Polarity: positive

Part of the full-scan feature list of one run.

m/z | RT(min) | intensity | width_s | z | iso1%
353.276 | 13.11 | 1.3e1 | 4 | - | -
364.340 | 13.12 | 1.1e1 | 5 | - | -
143.966 | 13.13 | 4.3e1 | 25 | - | -
110.021 | 13.13 | 2.8e1 | 27 | - | -
113.967 | 13.13 | 2.7e1 | 22 | - | -
158.970 | 13.14 | 3.3e1 | 14 | - | -
465.227 | 13.14 | 1.3e1 | 5 | - | -
158.005 | 13.15 | 1.1e1 | 5 | - | -
223.996 | 13.16 | 2.5e1 | 8 | - | -
101.510 | 13.16 | 1.1e1 | 8 | - | -
117.962 | 13.17 | 1.3e1 | 4 | - | -
100.013 | 13.17 | 1.7e1 | 13 | - | -
101.011 | 13.17 | 1.0e1 | 8 | - | -
141.990 | 13.18 | 2.9e1 | 4 | - | -
137.966 | 13.18 | 1.4e1 | 4 | - | -
153.963 | 13.18 | 1.2e1 | 6 | - | -
138.977 | 13.19 | 1.0e1 | 5 | - | -
165.993 | 13.20 | 2.0e1 | 5 | - | -
137.971 | 13.20 | 1.3e1 | 4 | - | -
158.965 | 13.22 | 3.2e1 | 6 | - | -
284.918 | 13.24 | 1.3e1 | 6 | - | -
258.920 | 13.25 | 1.1e1 | 5 | - | -
117.966 | 13.28 | 1.4e1 | 12 | - | -
138.982 | 13.28 | 1.3e1 | 9 | - | -
243.895 | 13.28 | 3.1e1 | 6 | - | -
100.014 | 13.29 | 1.7e1 | 4 | - | -
115.967 | 13.31 | 2.7e1 | 9 | - | -
337.282 | 13.32 | 3.6e1 | 4 | - | -
241.893 | 13.32 | 2.2e1 | 6 | - | -
417.248 | 13.32 | 1.5e1 | 7 | - | -
142.999 | 13.32 | 1.3e1 | 6 | - | -
179.003 | 13.32 | 1.1e1 | 4 | - | -
156.994 | 13.33 | 1.3e1 | 9 | - | -
526.447 | 13.33 | 1.1e1 | 5 | - | -
101.013 | 13.33 | 1.1e1 | 4 | - | -
125.976 | 13.33 | 9.1e0 | 3 | - | -
241.889 | 13.34 | 2.1e1 | 7 | - | -
186.985 | 13.34 | 3.0e1 | 6 | - | -
110.018 | 13.34 | 2.0e1 | 7 | - | -
101.507 | 13.34 | 1.1e1 | 11 | - | -
